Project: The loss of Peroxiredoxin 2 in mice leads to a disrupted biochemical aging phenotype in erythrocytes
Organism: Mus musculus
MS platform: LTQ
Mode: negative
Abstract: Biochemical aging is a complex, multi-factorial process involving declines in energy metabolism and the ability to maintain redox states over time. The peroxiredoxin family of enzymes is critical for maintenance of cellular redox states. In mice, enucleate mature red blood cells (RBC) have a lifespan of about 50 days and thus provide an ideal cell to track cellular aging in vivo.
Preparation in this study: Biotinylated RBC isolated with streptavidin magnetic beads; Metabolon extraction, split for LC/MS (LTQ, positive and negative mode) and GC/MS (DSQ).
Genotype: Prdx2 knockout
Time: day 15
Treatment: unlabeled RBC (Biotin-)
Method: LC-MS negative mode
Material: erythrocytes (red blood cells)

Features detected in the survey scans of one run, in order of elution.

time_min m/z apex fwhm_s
4.97 480.1 3.5e3 3
4.97 350.8 3.1e3 3
4.97 426.3 1.7e3 2
4.97 308.3 1.3e3 3
4.98 399.1 5.6e3 3
4.98 456.3 4.4e3 2
4.98 832.5 2.5e3 3
4.98 379.1 1.9e3 3
4.98 462.4 1.9e3 3
4.98 348.2 1.7e3 3
4.98 404.1 1.6e3 2
4.98 485.3 1.4e3 3
4.98 523.8 1.3e3 5
4.98 292.6 2.9e3 3
4.98 432.4 2.7e3 3
4.98 424.8 2.1e3 8
4.98 396.4 1.7e3 2
4.98 501.7 1.6e3 3
4.98 526.3 1.5e3 10
4.98 387.9 1.5e3 3
4.99 358.3 2.0e3 3
4.99 442.1 1.7e3 5
4.99 498.7 1.4e3 3
5.00 228.4 8.7e3 5
5.00 338.6 4.5e3 4
5.00 302.3 3.5e3 4
5.00 384.8 2.2e3 2
5.00 438.5 1.6e3 6
5.00 464.9 1.4e3 2
5.00 510.4 1.3e3 6
5.00 455.3 1.3e3 3
5.01 653.1 5.2e3 3
5.01 449.3 5.2e3 2
5.01 631.1 2.5e3 2
5.01 341.3 2.3e3 6
5.01 376.8 2.0e3 3
5.01 504.2 7.7e3 3
5.01 397.3 2.2e3 4
5.01 308.6 1.8e3 6
5.01 448.7 1.7e3 5
5.02 266.4 7.4e3 2
5.02 497.4 2.1e3 4
5.02 371.6 1.7e3 4
5.02 458.7 1.4e3 10
5.02 484.8 1.3e3 4
5.03 325.2 7.2e3 5
5.03 326.3 4.5e3 6
5.03 322.8 2.4e3 1
5.03 459.4 2.2e3 6
5.03 369.2 1.7e3 5
5.03 532.3 1.4e3 8
5.04 354.8 2.6e3 3
5.04 156.2 2.5e3 4
5.04 481.5 2.1e3 5
5.04 344.5 2.8e3 3
5.04 649.2 2.7e3 4
5.04 468.4 2.5e3 3
5.04 453.4 1.6e3 4
5.04 556.3 1.3e3 4
5.05 506.3 1.5e3 4
5.05 507.1 1.5e3 6
5.05 599.1 1.3e3 3
5.06 407.3 1.1e4 2
5.06 286.5 4.4e3 12
5.06 758.2 3.3e3 3
5.06 445.6 3.0e3 2
5.06 248.3 2.4e3 6
5.06 393.5 2.3e3 3
5.06 383.3 2.2e3 5
5.06 274.3 1.9e3 7
5.06 390.4 1.8e3 7
5.06 348.2 1.6e3 4
5.06 527.3 1.4e3 3
5.07 105.9 7.5e3 3
5.07 370.6 2.7e3 4
5.07 510.2 2.6e3 2
5.07 206.1 2.4e3 5
5.07 845.4 1.8e3 6
5.07 776.0 1.4e3 4
5.07 465.9 1.4e3 8
5.07 454.8 1.3e3 2
5.07 292.0 1.3e4 2
5.07 330.4 8.1e3 3
5.07 356.9 4.9e3 5
5.07 268.4 4.7e3 4
5.07 221.2 3.9e3 3
5.07 429.0 3.2e3 4
5.07 420.3 2.6e3 2
5.07 425.3 2.5e3 4
5.07 647.9 2.3e3 3
5.07 736.6 1.5e3 7
5.07 634.2 1.5e3 3
5.07 570.2 1.5e3 3
5.07 477.3 1.4e3 2
5.07 595.4 1.4e3 9
5.07 276.1 1.3e3 10
5.08 299.2 1.4e4 3
5.08 311.3 1.2e4 2
5.08 423.1 4.2e3 4
5.08 860.7 3.1e3 4
